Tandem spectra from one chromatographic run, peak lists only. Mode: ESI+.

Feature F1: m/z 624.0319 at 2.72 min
{393.969, 3}, {413.975, 3}, {415.970, 2}, {455.986, 3}, {475.991, 3}, {477.988, 5}, {540.004, 12}, {558.013, 4}, {622.029, 100}, {624.032, 2}

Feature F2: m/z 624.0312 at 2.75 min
{393.968, 3}, {413.976, 2}, {455.986, 2}, {475.992, 3}, {477.987, 5}, {540.004, 12}, {558.014, 4}, {622.028, 100}, {624.031, 2}

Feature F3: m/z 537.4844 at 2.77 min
{98.986, 9}, {107.083, 7}, {139.037, 9}, {147.118, 7}, {165.165, 9}, {170.058, 8}, {171.070, 7}, {208.108, 8}, {211.113, 7}, {216.089, 7}, {229.098, 8}, {239.106, 8}, {253.100, 9}, {256.260, 8}, {268.135, 9}, {297.228, 8}, {311.286, 7}, {327.224, 7}, {342.082, 7}, {343.230, 7}, {399.296, 8}, {399.788, 9}, {409.182, 7}, {422.306, 7}, {438.991, 7}, {458.259, 8}, {535.322, 100}, {537.480, 22}

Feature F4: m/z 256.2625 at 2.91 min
{98.066, 8}, {102.092, 15}, {107.083, 13}, {116.106, 14}, {120.079, 8}, {131.128, 9}, {134.099, 9}, {135.116, 8}, {143.972, 10}, {145.097, 9}, {146.136, 9}, {169.090, 9}, {170.192, 9}, {172.083, 8}, {173.096, 8}, {182.104, 10}, {183.114, 10}, {187.073, 10}, {197.100, 9}, {212.133, 9}, {215.173, 8}, {219.209, 9}, {229.125, 11}, {239.229, 7}, {241.093, 9}, {247.086, 9}, {254.191, 11}, {256.263, 100}

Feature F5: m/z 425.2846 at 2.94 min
{107.085, 10}, {123.128, 11}, {155.080, 10}, {158.155, 10}, {178.169, 12}, {204.031, 9}, {237.058, 11}, {255.033, 12}, {272.173, 9}, {301.147, 9}, {311.202, 12}, {317.206, 12}, {324.323, 11}, {326.790, 13}, {337.195, 9}, {339.235, 10}, {341.241, 12}, {355.254, 9}, {355.340, 10}, {381.238, 11}, {382.267, 15}, {383.130, 9}, {403.154, 13}, {405.112, 10}, {405.164, 10}, {422.212, 9}, {423.267, 13}, {425.285, 100}

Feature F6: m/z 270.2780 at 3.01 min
{102.094, 11}, {105.067, 11}, {109.101, 17}, {111.077, 18}, {119.093, 20}, {124.091, 13}, {132.095, 14}, {133.099, 11}, {137.096, 15}, {137.132, 11}, {145.098, 64}, {156.139, 11}, {157.106, 12}, {159.080, 19}, {161.095, 12}, {162.103, 11}, {163.110, 16}, {165.127, 13}, {169.100, 12}, {185.098, 11}, {185.136, 13}, {188.118, 35}, {189.122, 12}, {201.161, 40}, {231.210, 11}, {255.206, 13}, {258.199, 35}, {270.279, 100}

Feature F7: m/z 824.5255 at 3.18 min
{126.054, 23}, {138.054, 94}, {139.061, 28}, {144.065, 45}, {168.067, 33}, {171.005, 13}, {186.077, 66}, {204.085, 100}, {215.911, 13}, {267.900, 14}, {268.888, 13}, {285.835, 14}, {285.922, 13}, {318.023, 22}, {460.145, 13}, {487.169, 18}, {504.147, 19}, {523.477, 14}, {563.492, 24}, {564.489, 17}, {603.509, 15}, {708.453, 13}, {731.391, 13}, {733.349, 15}, {734.374, 18}, {790.414, 14}, {808.404, 14}, {809.419, 19}

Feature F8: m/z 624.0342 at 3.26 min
{331.951, 2}, {393.970, 5}, {413.975, 3}, {415.971, 2}, {455.984, 3}, {475.993, 4}, {477.989, 6}, {540.005, 14}, {541.008, 2}, {558.016, 6}, {622.029, 100}, {624.033, 4}

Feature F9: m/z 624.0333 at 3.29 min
{331.953, 3}, {393.968, 3}, {413.975, 2}, {415.971, 2}, {455.987, 3}, {475.992, 4}, {477.987, 6}, {540.005, 13}, {541.007, 3}, {558.016, 5}, {622.029, 100}, {624.035, 3}

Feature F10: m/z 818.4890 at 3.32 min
{125.137, 12}, {133.093, 9}, {137.128, 16}, {151.148, 8}, {158.961, 10}, {206.006, 9}, {207.211, 10}, {214.075, 8}, {238.968, 11}, {249.850, 9}, {266.949, 9}, {269.260, 8}, {285.916, 9}, {300.260, 11}, {327.233, 9}, {363.147, 8}, {404.740, 13}, {436.263, 9}, {465.197, 9}, {468.095, 9}, {504.122, 9}, {509.456, 11}, {511.248, 9}, {523.471, 100}, {524.471, 30}, {552.498, 9}, {576.163, 8}, {577.528, 17}

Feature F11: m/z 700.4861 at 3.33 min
{95.085, 5}, {109.098, 6}, {120.966, 14}, {121.104, 7}, {123.115, 4}, {137.133, 6}, {164.006, 15}, {195.001, 32}, {237.226, 4}, {251.237, 6}, {282.275, 5}, {294.279, 9}, {325.273, 6}, {401.197, 6}, {401.237, 5}, {401.285, 4}, {509.454, 17}, {510.457, 7}, {537.489, 16}, {537.536, 4}, {538.497, 8}, {559.468, 9}, {561.478, 5}, {563.501, 100}, {564.501, 4}, {644.031, 4}, {657.439, 7}, {700.490, 7}

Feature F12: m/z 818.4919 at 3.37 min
{111.119, 11}, {123.123, 13}, {137.134, 20}, {148.079, 12}, {155.118, 15}, {174.036, 12}, {200.956, 12}, {216.139, 12}, {262.960, 12}, {285.923, 11}, {296.056, 13}, {299.257, 26}, {300.259, 12}, {315.188, 12}, {409.095, 14}, {521.583, 14}, {523.468, 100}, {523.608, 11}, {524.479, 37}, {563.542, 13}, {577.516, 18}, {661.688, 13}, {705.557, 12}, {710.423, 13}, {748.521, 14}, {799.445, 13}, {800.401, 11}, {818.487, 12}

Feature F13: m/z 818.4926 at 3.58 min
{111.119, 8}, {123.120, 9}, {138.059, 9}, {167.087, 9}, {195.096, 9}, {207.126, 8}, {271.984, 8}, {272.125, 9}, {279.167, 9}, {283.997, 9}, {285.237, 9}, {299.258, 13}, {335.249, 10}, {351.015, 9}, {353.825, 10}, {370.272, 8}, {371.130, 8}, {379.222, 12}, {470.110, 9}, {483.705, 12}, {515.260, 10}, {523.469, 100}, {524.478, 30}, {525.490, 8}, {564.117, 10}, {653.486, 9}, {658.577, 8}, {818.489, 10}

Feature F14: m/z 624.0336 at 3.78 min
{331.952, 2}, {393.970, 4}, {413.976, 2}, {415.971, 3}, {455.987, 3}, {475.993, 3}, {477.989, 6}, {540.005, 13}, {558.015, 4}, {622.029, 100}, {624.031, 3}

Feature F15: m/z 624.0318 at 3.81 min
{331.954, 2}, {351.958, 2}, {393.969, 4}, {413.977, 2}, {415.972, 2}, {455.986, 3}, {475.993, 3}, {477.988, 6}, {540.005, 13}, {558.015, 4}, {622.029, 100}, {624.030, 3}

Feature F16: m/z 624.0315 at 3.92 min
{393.968, 4}, {413.976, 2}, {455.987, 3}, {475.992, 2}, {477.988, 5}, {540.005, 13}, {558.016, 5}, {622.029, 100}, {624.030, 2}

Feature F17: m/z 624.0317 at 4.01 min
{393.969, 2}, {415.971, 2}, {455.985, 2}, {475.992, 3}, {477.987, 5}, {540.004, 11}, {558.014, 4}, {622.029, 100}, {624.032, 2}

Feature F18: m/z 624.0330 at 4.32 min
{393.970, 3}, {413.975, 2}, {455.985, 3}, {475.992, 3}, {477.987, 5}, {540.005, 11}, {558.014, 4}, {622.029, 100}, {624.031, 2}

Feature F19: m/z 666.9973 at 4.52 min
{129.101, 20}, {146.066, 10}, {205.114, 11}, {226.087, 11}, {239.072, 10}, {241.090, 11}, {250.822, 11}, {256.141, 11}, {285.123, 11}, {295.179, 12}, {300.162, 10}, {302.262, 13}, {322.092, 10}, {349.088, 11}, {408.174, 14}, {428.846, 12}, {462.182, 12}, {475.182, 12}, {540.012, 12}, {540.125, 11}, {551.255, 14}, {576.067, 12}, {576.582, 12}, {582.011, 14}, {602.019, 14}, {622.023, 100}, {623.026, 20}, {624.052, 11}

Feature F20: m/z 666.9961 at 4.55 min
{73.082, 11}, {110.071, 10}, {134.067, 10}, {158.095, 10}, {197.871, 11}, {201.082, 10}, {210.135, 13}, {227.128, 10}, {253.134, 19}, {284.130, 11}, {315.170, 13}, {341.178, 14}, {366.152, 11}, {379.214, 10}, {395.971, 10}, {399.312, 12}, {420.139, 10}, {427.990, 11}, {450.877, 13}, {454.552, 11}, {455.987, 12}, {540.007, 20}, {550.354, 10}, {558.003, 13}, {568.274, 11}, {602.023, 13}, {622.024, 100}, {623.038, 18}

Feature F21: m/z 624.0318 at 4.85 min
{393.969, 3}, {455.986, 3}, {475.992, 3}, {477.989, 5}, {540.004, 11}, {558.014, 4}, {622.029, 100}

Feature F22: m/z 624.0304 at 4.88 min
{393.969, 3}, {415.971, 2}, {455.987, 2}, {475.993, 3}, {477.988, 5}, {540.005, 11}, {558.015, 4}, {622.029, 100}, {624.032, 2}

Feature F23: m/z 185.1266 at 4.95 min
{74.026, 11}, {89.939, 10}, {97.969, 100}, {98.934, 10}, {98.958, 15}, {98.984, 11}, {100.933, 10}, {100.955, 13}, {101.965, 12}, {104.044, 9}, {109.993, 9}, {113.964, 14}, {115.978, 9}, {116.971, 20}, {118.966, 9}, {121.990, 10}, {125.047, 11}, {126.965, 15}, {127.973, 10}, {141.956, 16}, {144.990, 10}, {145.069, 11}, {158.086, 10}, {159.965, 11}, {172.905, 10}, {181.076, 12}, {182.048, 9}, {183.093, 12}

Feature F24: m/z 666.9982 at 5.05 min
{168.000, 5}, {227.122, 5}, {246.175, 4}, {265.943, 5}, {288.111, 5}, {323.235, 6}, {324.985, 5}, {333.944, 5}, {348.966, 6}, {357.678, 5}, {358.912, 6}, {360.870, 5}, {385.897, 5}, {388.173, 6}, {391.938, 5}, {393.977, 5}, {456.975, 5}, {457.158, 6}, {472.759, 5}, {475.204, 6}, {476.002, 6}, {497.028, 6}, {540.004, 13}, {622.030, 100}, {623.027, 30}, {623.143, 5}, {624.028, 7}, {635.050, 5}

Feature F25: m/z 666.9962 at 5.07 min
{85.081, 7}, {110.070, 7}, {158.027, 7}, {168.018, 6}, {209.947, 7}, {212.044, 6}, {225.968, 8}, {270.000, 7}, {300.100, 7}, {313.194, 6}, {331.185, 7}, {331.272, 10}, {331.949, 9}, {369.167, 7}, {370.096, 7}, {386.991, 7}, {438.058, 6}, {475.999, 9}, {477.655, 7}, {492.933, 7}, {519.727, 7}, {533.126, 6}, {540.000, 17}, {602.024, 8}, {622.026, 100}, {622.108, 20}, {623.032, 21}, {637.974, 7}

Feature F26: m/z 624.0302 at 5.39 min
{393.969, 3}, {413.975, 2}, {455.985, 3}, {475.991, 3}, {477.988, 5}, {540.005, 11}, {558.014, 4}, {622.029, 100}, {624.032, 3}

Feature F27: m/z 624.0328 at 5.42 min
{393.969, 4}, {413.975, 2}, {415.969, 2}, {455.985, 2}, {475.992, 3}, {477.987, 5}, {540.004, 12}, {558.015, 4}, {622.029, 100}

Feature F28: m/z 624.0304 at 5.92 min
{393.969, 3}, {415.971, 2}, {455.985, 3}, {475.992, 3}, {477.987, 5}, {540.004, 12}, {558.015, 4}, {622.029, 100}, {624.031, 2}

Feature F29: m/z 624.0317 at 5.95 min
{331.952, 2}, {393.968, 4}, {413.975, 2}, {415.971, 2}, {455.986, 3}, {475.992, 4}, {477.988, 5}, {540.004, 13}, {541.009, 2}, {558.015, 4}, {622.029, 100}

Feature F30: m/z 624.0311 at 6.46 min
{393.970, 3}, {455.987, 2}, {475.992, 3}, {477.989, 5}, {540.005, 12}, {558.015, 5}, {622.029, 100}, {624.031, 3}

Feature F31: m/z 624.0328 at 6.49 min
{331.953, 2}, {393.970, 3}, {413.976, 2}, {455.987, 3}, {475.991, 3}, {477.987, 5}, {540.006, 13}, {541.007, 2}, {558.014, 5}, {622.029, 100}

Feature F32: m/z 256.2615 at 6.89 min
{88.075, 7}, {110.901, 8}, {111.117, 9}, {115.059, 7}, {118.936, 7}, {119.085, 8}, {123.117, 8}, {135.120, 7}, {141.067, 8}, {141.091, 7}, {142.153, 7}, {144.137, 10}, {145.095, 7}, {155.093, 8}, {156.092, 6}, {166.078, 9}, {168.152, 9}, {169.068, 9}, {169.097, 7}, {173.097, 8}, {175.118, 11}, {177.170, 9}, {184.197, 7}, {195.115, 8}, {200.199, 7}, {213.108, 8}, {214.208, 8}, {256.262, 100}

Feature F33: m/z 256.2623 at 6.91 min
{96.934, 11}, {105.077, 11}, {114.130, 9}, {128.107, 9}, {129.065, 9}, {135.116, 13}, {136.132, 14}, {141.072, 10}, {146.078, 13}, {148.120, 9}, {156.092, 10}, {161.097, 13}, {175.115, 9}, {179.147, 9}, {180.074, 10}, {188.165, 9}, {195.129, 12}, {200.193, 9}, {201.120, 12}, {209.139, 10}, {210.221, 10}, {211.029, 10}, {212.122, 13}, {212.232, 9}, {213.165, 10}, {214.214, 10}, {254.185, 13}, {256.262, 100}

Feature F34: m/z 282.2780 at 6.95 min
{93.071, 46}, {95.085, 75}, {97.065, 44}, {105.069, 47}, {107.085, 66}, {121.101, 59}, {134.097, 100}, {135.114, 53}, {142.130, 45}, {145.100, 88}, {147.113, 77}, {149.022, 77}, {149.094, 64}, {149.127, 90}, {150.027, 70}, {155.086, 49}, {161.100, 56}, {163.148, 55}, {171.080, 60}, {171.113, 57}, {173.097, 49}, {197.130, 93}, {198.099, 55}, {199.150, 64}, {201.126, 56}, {215.190, 49}, {225.123, 48}, {229.161, 55}

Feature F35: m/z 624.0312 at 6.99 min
{331.952, 2}, {393.969, 3}, {455.986, 2}, {475.994, 3}, {477.988, 4}, {540.004, 12}, {558.015, 4}, {622.029, 100}, {624.032, 2}

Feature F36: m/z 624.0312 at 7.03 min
{393.970, 3}, {415.971, 3}, {455.984, 3}, {475.993, 3}, {477.988, 5}, {540.005, 12}, {558.014, 4}, {622.029, 100}, {624.032, 2}

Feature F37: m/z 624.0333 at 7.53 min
{393.971, 3}, {413.976, 3}, {415.971, 2}, {455.986, 3}, {475.991, 3}, {477.988, 6}, {540.005, 14}, {541.009, 2}, {558.014, 6}, {622.029, 100}, {624.033, 3}

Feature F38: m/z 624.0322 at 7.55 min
{331.953, 2}, {393.969, 4}, {413.976, 2}, {415.972, 2}, {455.986, 3}, {475.993, 3}, {477.988, 6}, {540.004, 13}, {558.016, 5}, {622.029, 100}, {624.031, 3}

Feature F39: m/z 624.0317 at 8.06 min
{393.969, 3}, {413.975, 2}, {455.985, 2}, {475.992, 3}, {477.987, 6}, {540.004, 13}, {558.015, 4}, {622.029, 100}, {624.031, 2}

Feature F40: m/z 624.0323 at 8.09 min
{393.969, 3}, {413.975, 2}, {455.985, 2}, {475.992, 3}, {477.988, 5}, {540.004, 12}, {558.015, 4}, {622.029, 100}

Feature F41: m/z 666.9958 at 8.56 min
{172.101, 10}, {186.139, 9}, {212.148, 11}, {227.126, 9}, {241.130, 10}, {243.150, 10}, {311.950, 11}, {320.169, 13}, {329.155, 9}, {368.305, 10}, {381.218, 9}, {392.005, 10}, {418.694, 9}, {427.161, 10}, {464.720, 12}, {469.769, 11}, {470.967, 10}, {481.914, 11}, {540.015, 10}, {550.718, 12}, {577.289, 10}, {592.214, 10}, {602.010, 13}, {622.028, 100}, {622.118, 12}, {622.132, 16}, {623.028, 11}, {664.307, 10}

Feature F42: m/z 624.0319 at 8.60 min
{393.968, 3}, {455.985, 3}, {475.992, 3}, {477.987, 4}, {540.004, 11}, {558.013, 5}, {622.029, 100}, {624.033, 2}

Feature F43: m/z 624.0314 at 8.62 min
{393.969, 3}, {413.974, 2}, {455.985, 3}, {475.992, 3}, {477.988, 5}, {540.005, 11}, {558.014, 4}, {622.029, 100}, {624.032, 2}

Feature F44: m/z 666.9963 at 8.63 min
{159.121, 9}, {174.141, 9}, {177.125, 8}, {209.096, 8}, {221.964, 8}, {227.092, 8}, {244.139, 8}, {252.057, 8}, {262.138, 9}, {282.688, 9}, {287.049, 8}, {329.180, 8}, {357.002, 8}, {367.279, 8}, {370.134, 9}, {393.959, 8}, {468.976, 9}, {471.304, 12}, {478.699, 9}, {504.804, 8}, {523.408, 9}, {535.810, 12}, {541.285, 9}, {600.952, 8}, {602.010, 13}, {620.166, 11}, {622.026, 100}, {623.031, 10}

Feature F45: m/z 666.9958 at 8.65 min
{102.051, 11}, {123.996, 11}, {147.072, 12}, {186.118, 12}, {198.126, 10}, {230.110, 18}, {231.212, 11}, {249.985, 10}, {309.053, 10}, {312.930, 11}, {317.950, 12}, {331.970, 12}, {367.146, 11}, {426.474, 12}, {431.695, 12}, {454.773, 11}, {477.986, 12}, {495.739, 11}, {505.685, 11}, {520.005, 10}, {540.006, 16}, {572.385, 11}, {582.015, 16}, {595.216, 14}, {602.005, 21}, {621.711, 11}, {622.025, 100}, {623.030, 42}

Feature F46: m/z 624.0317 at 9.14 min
{393.969, 3}, {455.986, 3}, {475.991, 3}, {477.987, 4}, {540.004, 12}, {558.013, 4}, {622.029, 100}

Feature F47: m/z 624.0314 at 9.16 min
{393.969, 3}, {415.970, 2}, {455.985, 3}, {475.992, 3}, {477.988, 6}, {540.006, 12}, {558.015, 4}, {622.029, 100}, {624.030, 2}

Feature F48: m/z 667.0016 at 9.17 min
{129.101, 9}, {156.072, 9}, {162.960, 13}, {237.064, 8}, {265.875, 9}, {333.003, 8}, {347.941, 10}, {351.965, 12}, {415.751, 9}, {415.977, 10}, {416.939, 8}, {432.038, 9}, {457.977, 8}, {462.101, 8}, {463.204, 8}, {478.003, 8}, {480.971, 9}, {487.142, 8}, {511.220, 12}, {540.003, 32}, {541.003, 15}, {545.098, 8}, {549.609, 8}, {551.703, 10}, {602.122, 8}, {622.025, 100}, {623.036, 39}, {623.084, 8}

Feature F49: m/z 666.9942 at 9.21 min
{112.104, 5}, {148.074, 6}, {152.981, 8}, {169.100, 5}, {174.976, 7}, {256.036, 6}, {290.929, 6}, {316.057, 5}, {332.982, 6}, {347.233, 5}, {387.003, 5}, {393.962, 6}, {418.678, 5}, {453.231, 5}, {459.413, 5}, {477.991, 12}, {484.238, 6}, {494.006, 6}, {540.001, 9}, {540.989, 5}, {558.011, 8}, {602.028, 12}, {602.932, 6}, {604.964, 5}, {622.026, 100}, {622.847, 5}, {623.025, 10}, {657.236, 6}

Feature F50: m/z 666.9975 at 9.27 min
{154.969, 7}, {201.165, 5}, {262.937, 7}, {272.997, 6}, {289.960, 5}, {291.197, 9}, {292.150, 6}, {344.365, 6}, {373.127, 6}, {403.202, 6}, {425.178, 7}, {432.145, 7}, {479.060, 7}, {488.165, 6}, {488.591, 6}, {502.993, 6}, {515.611, 7}, {526.054, 6}, {540.020, 13}, {558.006, 7}, {559.128, 7}, {594.193, 6}, {597.196, 5}, {603.047, 8}, {622.021, 100}, {623.024, 17}, {644.350, 6}, {656.945, 6}

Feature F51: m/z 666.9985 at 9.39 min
{98.057, 10}, {130.087, 10}, {168.973, 13}, {201.114, 9}, {233.123, 9}, {244.090, 11}, {280.064, 10}, {287.006, 9}, {287.097, 11}, {291.047, 11}, {293.964, 11}, {311.090, 11}, {349.961, 10}, {385.008, 10}, {421.166, 10}, {425.687, 11}, {426.044, 10}, {457.311, 10}, {457.702, 11}, {473.321, 10}, {477.990, 13}, {558.021, 10}, {569.066, 10}, {577.690, 10}, {622.027, 100}, {623.042, 13}, {625.335, 13}, {639.501, 10}

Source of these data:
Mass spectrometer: maXis
Run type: blank
Title: Cave Bacteria Metabolic Profiling
Tags: Cave Bacteria
